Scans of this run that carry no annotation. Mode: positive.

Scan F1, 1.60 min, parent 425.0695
425.0687 999
423.1595 376
393.3103 75
381.0796 62
379.0872 71
349.1356 62
308.0898 64
305.1438 64
280.0754 60
271.7968 64
214.0064 60
197.0837 106
193.0473 108
177.0565 110
177.0163 62
145.0250 99
136.0724 69
128.0688 119
127.0366 95
125.0997 64
103.0351 93
77.9031 77

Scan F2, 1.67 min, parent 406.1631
406.1650 190
393.1007 35
384.0926 35
331.1280 47
287.0426 37
279.1339 40
259.1128 163
245.0604 31
233.0273 210
229.0794 35
199.0346 75
179.0481 32
178.0599 67
177.0541 999
174.0949 59
162.0220 112
156.0849 56
149.0614 44
145.0275 179
134.0381 34
117.0321 49
116.0182 33

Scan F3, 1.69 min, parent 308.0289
306.1348 325
295.0784 110
288.0660 388
279.0607 999
270.0559 135
259.0613 152
248.9931 139
242.0871 160
237.0346 160
228.0801 122
195.0207 148
193.0571 240
192.9844 143
174.9616 118
149.0574 160
149.0167 135
146.9953 110
134.8789 105
118.9471 122
117.9923 173
105.0349 114
85.0277 185

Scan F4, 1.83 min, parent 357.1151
357.1147 999
355.1710 49
325.0986 49
318.0572 59
309.0791 61
308.0642 44
289.0480 161
287.0355 169
285.0497 39
275.0528 42
243.1023 39
243.0690 42
230.0404 49
212.9215 44
201.0059 49
197.1136 226
181.0628 44
145.0649 49
145.0067 44
137.0637 47
117.0369 46
85.0303 41

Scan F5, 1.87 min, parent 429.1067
429.1097 133
427.1849 48
401.1085 129
357.1221 47
343.1072 120
333.1197 103
328.1017 39
325.0940 44
317.0943 41
316.1132 84
315.1113 999
315.0486 44
298.1066 67
297.1007 252
279.0916 70
272.1252 52
271.1205 559
253.1132 253
249.0585 50
235.1050 65
215.0580 44
207.0587 68

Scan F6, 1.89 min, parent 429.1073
429.1057 328
377.1214 338
351.1247 215
343.0987 176
333.1254 201
319.0752 171
316.1119 211
315.1423 201
315.1108 999
297.0978 558
274.0796 181
272.1259 201
271.1265 504
262.0586 176
253.1070 470
245.1051 206
196.9234 220
190.1036 186
185.0436 186
184.0334 201
171.0343 240
163.0963 294

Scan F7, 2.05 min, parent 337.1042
337.1040 999
331.0015 41
299.1190 78
294.9173 81
276.9844 49
260.0695 41
200.0566 44
196.0676 44
195.0998 129
189.0406 86
181.0455 77
177.0932 60
177.0589 40
165.0866 70
153.0876 78
147.0777 54
145.0540 46
135.0785 41
129.0211 49
128.0409 47
113.0304 66
106.0106 46

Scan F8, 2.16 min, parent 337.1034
337.1042 999
318.0856 32
317.1864 35
312.9261 36
306.1155 32
294.9248 81
294.1141 38
292.0787 35
289.1464 55
238.0917 33
234.9993 33
231.0529 128
220.0631 43
209.0233 33
200.0695 33
199.0769 35
198.0571 33
184.0629 38
140.0482 32
127.0375 195
91.0530 194
85.0301 87

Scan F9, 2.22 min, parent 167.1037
167.1031 999
163.0101 154
162.0049 411
156.0423 140
152.0390 140
144.9852 103
143.9969 177
142.9668 98
138.9745 107
137.0250 107
128.0267 51
127.9851 84
125.9865 434
121.0639 135
102.9665 145
84.9587 639
84.9372 135

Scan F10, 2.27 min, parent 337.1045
337.1052 999
335.0748 62
326.0628 53
316.0835 73
315.0793 87
312.0882 101
296.0978 65
294.9135 65
292.9041 65
292.1254 53
270.0845 82
264.9421 59
262.1465 65
259.8983 53
251.9958 56
247.0590 62
229.0859 51
223.0306 73
221.1220 65
195.0304 82
134.9947 84
119.0869 68

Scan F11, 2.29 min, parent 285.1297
285.1315 999
278.1309 86
271.0502 83
267.0399 64
258.0655 83
248.9981 72
246.0762 105
243.0447 80
243.0122 64
242.0462 75
240.0663 72
238.9281 80
236.1774 80
225.0578 100
219.0971 80
215.0548 119
188.0657 69
175.0327 105
164.0817 67
150.9474 64
136.0507 78
87.0404 61

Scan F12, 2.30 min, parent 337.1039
337.1060 999
335.1894 58
319.0600 54
314.9330 58
310.1163 63
304.0685 52
302.0421 52
294.9273 62
270.0645 67
264.0868 50
258.1008 69
241.8548 50
216.9763 50
210.0591 54
205.1177 54
194.0702 69
182.0159 54
170.0952 62
115.0488 60
97.0282 56
91.0546 56
89.0526 54

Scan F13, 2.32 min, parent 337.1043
337.1063 999
329.0588 41
317.0673 44
312.9360 118
308.0827 50
306.0279 41
294.9218 100
285.0612 62
275.1231 37
248.0980 41
224.1365 42
222.0475 42
207.0732 39
205.0641 37
203.0669 36
194.9756 36
177.0474 65
162.0514 48
161.0598 62
147.1174 41
129.0522 45
121.0599 47

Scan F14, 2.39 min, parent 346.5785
340.0820 94
337.1349 90
336.1340 94
335.0233 94
326.0743 124
325.1352 109
322.0847 116
295.9302 90
288.9973 116
288.0569 146
287.0552 999
283.1947 105
271.1121 94
267.0062 90
263.9795 113
237.0370 113
179.0199 94
177.0588 120
139.1102 113
137.0242 90
88.0775 105
81.0293 86

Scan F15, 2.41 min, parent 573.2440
573.2446 999
571.2559 33
571.1467 26
425.0993 21
369.1193 23
368.1409 19
366.1371 48
351.0958 17
345.2485 22
337.1012 18
324.1227 57
299.1674 18
260.0683 18
207.0618 114
206.1483 21
206.1302 22
205.1342 34
184.0746 34
175.0404 78
170.0818 24
160.0780 113
147.0445 17

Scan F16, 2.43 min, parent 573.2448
573.2472 999
535.0473 43
408.1469 68
386.1750 50
366.1312 45
357.1174 43
341.1089 40
337.1222 59
325.9084 42
318.0974 40
308.1064 69
261.9810 38
243.1710 74
217.0840 38
207.0663 328
175.0376 72
167.0629 48
160.0756 134
146.0599 103
145.0635 49
121.0057 39
116.8834 43

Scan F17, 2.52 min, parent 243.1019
243.1030 999
235.9265 96
227.0870 105
223.0900 90
216.9658 74
207.0171 74
201.0509 133
194.0491 77
191.0728 87
190.0640 77
189.0516 541
189.0189 130
183.0672 102
175.0283 80
173.0601 124
159.0396 235
158.9935 96
131.0462 155
128.0645 74
122.0630 74
119.0864 102
101.0547 99

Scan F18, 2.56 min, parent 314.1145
312.1071 82
312.0791 106
305.0971 134
294.9188 227
293.0941 103
292.1105 110
291.0891 86
260.9212 106
247.9219 89
242.0879 96
238.0230 86
221.9056 96
221.0874 110
209.1443 113
202.0852 86
201.0112 86
199.9457 86
192.0792 113
187.0383 127
166.9917 89
149.0602 999
139.9850 79

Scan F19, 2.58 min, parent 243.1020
243.1042 999
229.0838 178
225.1125 85
224.1102 85
213.0570 161
212.1208 106
191.0639 93
191.0097 110
189.0531 737
187.0417 250
185.9008 110
185.0580 254
184.0883 119
177.0536 182
177.0094 93
168.0636 119
145.0660 114
143.0431 93
139.0466 114
138.9621 85
131.0477 694
127.0771 110

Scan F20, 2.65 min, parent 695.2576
695.2546 312
693.2364 141
609.2589 191
591.2473 242
523.2584 291
506.2542 178
505.2471 330
489.1136 123
487.2375 123
471.1194 291
403.1276 281
385.1171 363
367.1071 385
341.1262 190
323.1198 123
318.1288 126
317.1269 714
299.1175 999
281.1060 584
263.0935 222
243.0531 189
178.9847 158

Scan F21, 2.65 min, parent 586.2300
586.2279 819
584.1909 89
489.6710 74
459.9976 66
455.0978 70
384.1733 72
381.1693 194
380.1708 999
336.1502 138
301.0688 66
233.0266 105
219.1235 112
218.1189 343
207.0653 516
200.1102 89
199.0396 101
179.0714 68
177.0529 161
175.0378 155
174.0888 72
161.1313 66
139.0429 81

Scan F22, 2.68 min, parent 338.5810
319.1475 121
319.0987 109
318.0659 218
310.3170 113
308.9108 140
306.0831 109
294.9132 148
278.9019 136
277.0302 124
271.0625 999
231.8876 148
229.1014 144
223.0479 179
221.0327 132
219.0133 136
203.0260 136
145.0271 117
143.0046 132
123.0802 121
115.0385 105
109.0308 229
85.0263 190

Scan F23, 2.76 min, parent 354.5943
343.0875 999
334.0838 619
334.0406 120
326.0795 128
325.0794 521
305.1260 90
304.0886 191
303.0848 622
271.0589 150
259.0502 183
252.0515 126
237.0357 150
219.0182 115
208.9465 120
203.0147 136
179.0317 120
177.0552 562
161.0131 216
158.9979 101
153.0176 701
142.9998 169
85.0283 131

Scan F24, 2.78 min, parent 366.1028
351.1064 86
344.0216 93
343.0874 999
334.0813 601
325.0769 721
304.0874 104
303.0857 561
301.0658 86
261.0492 73
237.0302 113
219.0165 191
207.0646 735
203.0221 99
179.0334 82
178.0598 68
177.0544 309
175.0389 214
161.0105 84
154.0242 65
153.0178 320
147.0445 107
119.0488 113

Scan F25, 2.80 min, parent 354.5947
351.0529 134
347.0618 127
344.0922 283
343.0842 999
338.1083 94
335.2472 105
334.0793 581
326.2527 131
325.0755 454
322.7693 102
303.0858 443
301.0762 94
267.0784 142
259.0445 94
242.9615 94
207.0785 149
177.0547 330
157.0361 120
154.0168 149
153.0169 211
135.0478 113
119.0539 98

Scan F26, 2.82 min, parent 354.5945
349.0708 111
343.0875 161
342.0856 193
334.0727 158
333.0750 197
325.0776 233
323.6620 154
302.0769 197
301.0731 999
288.9980 111
286.0434 286
282.0495 118
258.0514 208
258.0084 118
230.9362 136
219.0189 132
208.0670 132
191.0464 118
177.0069 193
167.0706 122
151.0801 118
147.0830 100

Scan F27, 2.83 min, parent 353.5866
334.0576 89
333.0769 259
332.0458 93
308.0937 96
303.0697 131
302.0704 153
302.0472 131
301.0723 999
286.0451 281
258.0506 191
231.0567 99
230.0230 118
210.9966 115
202.0551 86
201.0603 144
200.9811 118
191.0266 93
188.0517 102
179.0209 89
159.0787 96
153.0243 105
85.0267 102

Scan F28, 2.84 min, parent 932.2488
767.2055 86
728.2893 84
719.6386 74
683.1525 123
666.1387 229
665.1387 334
611.1546 67
610.1735 140
609.1826 451
464.1372 71
463.1237 157
451.1519 81
434.1378 74
393.0468 136
378.0265 71
375.0395 211
357.0369 133
318.0840 179
317.0649 234
307.1278 79
302.0769 226
301.0690 999

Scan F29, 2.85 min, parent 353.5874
333.0788 271
317.0944 115
301.0718 999
299.0977 222
290.0890 124
287.0503 360
286.0539 222
277.0851 151
267.1478 129
258.0571 284
244.0902 115
210.7533 146
207.0848 146
203.0273 302
195.0468 115
191.0131 200
187.0636 155
182.9774 120
177.0583 253
173.0137 222
135.0390 115
134.9903 133

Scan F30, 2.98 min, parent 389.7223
389.7215 999
376.2252 51
375.7217 219
370.1577 52
354.9238 44
354.2023 133
347.7566 50
340.2084 90
307.0322 71
298.0390 47
276.0819 41
254.1045 69
250.1119 55
237.1268 57
228.0909 45
207.0658 63
200.9980 67
185.0943 50
159.0921 60
137.0281 48
127.0400 47
83.0486 44

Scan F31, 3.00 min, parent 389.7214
389.7166 999
388.1646 112
379.1135 142
375.7180 405
370.7389 121
370.3771 112
357.1448 121
354.7042 241
340.2061 190
336.1499 151
294.1704 129
284.1363 116
254.1661 181
237.0336 220
221.0383 129
218.0734 121
198.9717 121
197.9223 142
179.1057 125
157.0684 112
130.0678 202
86.0969 108

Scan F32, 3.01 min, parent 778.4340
778.4368 999
761.4237 29
751.4418 19
750.4252 25
694.0038 19
577.2910 22
539.3072 22
483.1309 17
480.2487 20
423.2090 18
401.1212 23
369.1439 17
347.0810 16
334.1890 42
309.1892 18
298.1660 20
264.7888 20
237.1363 29
212.1443 17
210.0824 18
207.0620 22
166.0964 17

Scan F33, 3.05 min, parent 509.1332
509.1372 177
496.1897 125
495.1755 158
494.1768 999
473.2169 130
459.3328 97
451.1667 146
433.1614 161
412.2303 109
409.2036 132
335.0262 104
307.1330 194
281.0766 168
259.1031 94
253.1447 106
251.0637 104
216.0741 111
207.0650 177
192.0824 99
191.0777 158
177.0526 130
159.0837 109

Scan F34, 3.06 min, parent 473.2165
473.2225 999
471.1756 136
455.2056 195
454.1718 99
439.0495 122
427.2083 280
413.1982 141
367.1858 173
259.1340 108
247.0962 105
245.1272 105
236.0854 105
215.0921 139
211.1127 181
209.1521 139
209.0930 93
177.0498 127
176.9987 108
173.1296 127
168.0869 102
161.0604 258
145.0636 119

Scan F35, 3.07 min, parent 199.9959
199.9958 999
195.0537 116
182.1190 103
182.0433 71
177.9488 125
177.0493 192
176.9820 441
176.0437 156
176.0168 290
175.9837 94
175.9688 103
159.9691 54
158.9650 116
157.9985 254
157.9578 98
140.9623 71
124.9997 89
122.1035 89
111.1147 152
106.9929 107

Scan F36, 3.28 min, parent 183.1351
183.1321 477
177.9788 124
176.9790 204
170.0402 442
168.0436 174
163.9686 224
163.0260 119
161.0341 214
161.0087 139
159.9689 999
158.9701 144
152.0290 144
143.9941 139
143.0166 159
141.9582 323
138.9515 109
133.9801 144
123.0809 89
115.9787 184
115.0212 139
113.9627 159
111.1148 124

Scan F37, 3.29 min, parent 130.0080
130.0078 999
127.0098 400
122.0203 312
116.9866 225
116.0004 375
111.1199 362
106.9845 162
97.0084 312
88.9784 325
78.9958 300

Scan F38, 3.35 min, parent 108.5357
98.5124 999
97.5149 54
96.0088 157
89.5041 47
89.0039 35
87.0045 115

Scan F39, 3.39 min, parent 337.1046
337.1046 999
335.1885 176
327.1567 53
317.9362 74
316.2632 47
315.2296 49
312.9313 51
307.1278 85
305.1382 149
304.9323 67
299.0715 45
297.7593 58
294.9212 42
291.8987 62
291.0093 47
284.9144 51
282.0917 60
265.0825 62
259.0840 47
220.1126 63
195.0228 92
134.9415 42

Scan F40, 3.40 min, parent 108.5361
98.9926 191
98.1337 300
96.0080 554
87.0039 999

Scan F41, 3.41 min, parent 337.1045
337.1024 999
335.1855 245
335.1599 68
327.1490 44
325.1134 39
318.0068 39
312.9276 67
305.1731 50
305.1433 180
295.0153 37
294.0027 44
281.2300 64
276.8965 45
272.9052 36
260.1207 62
226.1381 48
223.1053 40
207.0656 81
158.9857 42
121.0065 44
107.0820 40
86.9670 44

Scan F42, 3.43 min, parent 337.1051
337.1035 999
335.1932 114
335.1604 43
317.9308 49
310.9257 43
305.1337 78
299.0464 41
298.0634 34
287.1305 37
282.0927 55
262.0941 47
258.9017 46
247.0233 49
235.0441 47
226.1092 32
214.1136 47
213.1374 46
207.0758 35
207.0567 34
197.1212 34
132.0787 35
119.0504 38

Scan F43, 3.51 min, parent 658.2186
653.2122 217
635.2029 957
617.1797 236
607.2170 297
503.1971 212
493.1729 386
493.1030 189
486.1803 306
485.1823 999
468.1831 184
467.1712 528
449.1677 212
429.1936 193
389.1647 302
371.1550 339
365.1162 174
362.1507 198
351.0136 198
303.1297 179
209.0765 254
207.0654 226
121.0842 207

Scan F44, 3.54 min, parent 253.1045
253.1037 999
243.0628 115
237.0852 111
234.9493 196
231.7991 94
216.9331 154
197.0639 90
186.9600 132
180.0686 90
179.0671 320
178.0769 102
165.0544 102
156.9749 107
155.0710 85
153.0621 81
150.1394 107
138.0634 137
137.0618 290
123.0417 580
121.0593 341
105.0325 81
94.0409 81

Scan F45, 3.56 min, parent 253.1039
253.1037 682
251.0945 78
250.9515 75
245.1332 85
245.0542 85
234.9511 402
233.0200 78
229.1298 139
226.9548 64
221.0795 100
219.9362 71
218.9428 64
196.0641 153
182.9481 110
179.0715 252
171.0292 78
138.0597 68
137.0573 441
124.0448 85
123.0419 999
105.0335 78
95.0844 68

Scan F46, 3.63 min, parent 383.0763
383.0801 252
367.0408 77
361.7298 60
360.2635 68
356.2781 56
351.7457 71
345.2344 90
339.0797 53
336.9724 75
315.1018 56
312.2155 56
307.1781 58
288.0988 60
270.0683 71
233.0512 64
229.0832 71
216.1056 79
206.0009 68
205.0719 53
128.0803 79
105.0341 999
105.0060 73

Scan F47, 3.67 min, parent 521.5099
507.4933 640
498.4973 223
473.6874 165
439.1869 170
407.1231 286
405.0386 179
375.9944 150
373.1080 160
353.0610 170
301.0069 150
283.0389 155
274.1404 184
273.1144 150
266.0858 150
256.1338 999
241.1183 223
232.9333 179
226.0946 194
224.1015 209
219.1777 150
215.0911 145
118.0434 184

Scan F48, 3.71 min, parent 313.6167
306.9339 85
301.1620 112
282.0911 85
278.9443 137
272.1008 103
263.0966 97
261.1059 94
257.0809 182
250.1053 200
246.0415 82
240.0926 97
232.0819 79
229.0983 161
217.9819 121
216.0914 79
215.0653 100
175.0226 158
169.0986 152
149.0587 999
145.0998 79
121.0714 79
81.0655 91

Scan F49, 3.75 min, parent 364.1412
302.1089 596
301.1367 340
293.0987 999
289.1535 335
289.1186 641
281.1110 573
272.1031 851
271.1168 539
271.0710 363
259.1089 494
250.1037 403
249.0944 358
241.1016 431
238.1010 284
229.0970 601
224.0967 290
220.0938 551
219.1041 414
216.1047 318
209.0934 335
158.0152 324
157.1051 443

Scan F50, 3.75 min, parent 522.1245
522.1252 597
514.2507 51
509.9864 55
507.4991 208
498.4875 82
494.1789 55
459.8070 60
339.1315 50
331.9725 53
313.1385 53
299.0898 55
291.8463 56
276.0771 69
275.0753 97
274.0698 999
273.0468 50
231.0471 90
196.8021 60
175.9667 50
145.0490 53
143.0522 48
133.0271 71

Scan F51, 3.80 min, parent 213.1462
213.1455 999
209.0637 38
207.0313 61
204.1951 55
203.0250 33
201.0569 43
191.0523 40
185.0131 71
184.9337 30
181.0513 46
170.9642 40
169.0378 55
167.9502 50
162.0057 178
152.9553 51
147.0417 30
143.9942 35
142.9871 35
133.9838 70
125.9800 32
121.1036 40
84.9604 101

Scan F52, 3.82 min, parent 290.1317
290.1334 999
288.0888 250
286.2413 170
284.0863 160
266.0795 195
259.0982 185
258.0309 125
251.0733 155
249.0291 115
246.0759 150
245.0809 504
243.0520 160
242.7229 170
233.1153 455
230.0849 205
229.0809 255
212.0949 185
212.0407 115
194.9983 140
161.0732 215
152.0758 160
130.0681 205

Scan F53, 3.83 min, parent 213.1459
213.1445 999
205.0771 84
183.0745 90
180.0386 48
172.9625 87
170.9445 67
169.9760 71
162.0066 64
152.9516 106
143.9973 119
143.9801 103
125.9873 106
102.9704 87
84.9585 55

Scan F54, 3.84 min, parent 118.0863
118.1247 83
118.0866 999
118.0665 103
117.9039 41
116.9669 72

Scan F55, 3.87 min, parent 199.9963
199.9978 999
194.9854 128
194.0548 138
191.0703 157
185.0625 113
183.0424 123
182.1285 128
176.9783 207
176.9640 177
176.0097 187
175.9670 138
175.0358 133
173.1319 118
171.0861 148
169.0399 167
157.9987 153
153.9582 118
123.0829 157
120.9523 118
117.9347 128
106.9958 157
91.0544 133

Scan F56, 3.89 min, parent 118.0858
118.1275 113
118.0852 999
117.9606 64
117.0726 85
116.9720 67

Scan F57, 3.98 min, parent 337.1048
337.1087 999
331.2171 90
323.6717 93
315.1111 79
313.9347 85
312.9306 65
312.8944 93
297.0712 90
291.8994 76
290.0858 107
287.9033 85
285.8948 116
283.0838 59
276.9037 73
269.8732 71
248.0593 62
201.0693 93
194.0099 93
191.0873 59
189.0489 96
134.0568 59
118.0708 71

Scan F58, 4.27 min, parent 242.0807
242.0786 999
230.0549 70
229.1196 107
227.0529 162
226.1785 458
226.0887 68
201.0621 61
200.9918 53
189.0539 255
175.0379 131
174.0882 78
173.1007 70
173.0246 65
172.0581 53
168.0773 109
168.0366 58
157.0677 114
151.0273 75
148.0011 53
131.0468 99
117.0680 58
111.0405 53

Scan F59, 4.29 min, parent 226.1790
226.1800 525
223.0696 346
204.0201 320
189.0536 538
187.0768 448
186.0656 333
184.9697 551
181.9596 333
181.0101 333
175.0369 999
174.9864 589
174.1288 320
173.0586 500
168.0567 461
163.9403 525
163.9124 282
156.9672 282
141.9639 371
117.9813 423
111.0839 384
93.0702 410
90.9757 333

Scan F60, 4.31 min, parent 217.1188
217.1181 999
214.9361 83
212.0226 109
210.9171 116
205.0569 101
201.0345 49
197.0116 90
196.0553 83
194.0567 116
193.0556 176
188.9692 75
184.0706 83
183.0102 120
173.0988 124
170.0369 101
167.0187 60
161.0353 128
160.0290 109
155.0850 71
151.9793 116
105.0226 60

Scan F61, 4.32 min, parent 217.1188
217.1190 999
214.9520 39
211.0733 31
195.0515 94
193.0580 41
191.9424 28
187.0336 31
184.0543 58
182.0473 62
179.0534 31
177.0860 31
174.9444 26
170.0418 61
169.0828 36
165.9948 42
161.0356 105
152.0318 33
141.9907 40
131.0855 45
119.0729 27
105.0324 58
84.0870 27

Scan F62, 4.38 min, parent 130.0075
130.0065 999
120.0246 874
106.9928 333
104.0242 770
84.0736 479

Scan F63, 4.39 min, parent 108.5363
100.0216 53
98.5124 999
97.5203 155
87.0049 257

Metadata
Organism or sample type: Citrus sinensis
Instrument: maXis 4G
Preparation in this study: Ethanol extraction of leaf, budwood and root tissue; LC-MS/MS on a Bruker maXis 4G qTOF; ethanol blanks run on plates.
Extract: ethanol
Study: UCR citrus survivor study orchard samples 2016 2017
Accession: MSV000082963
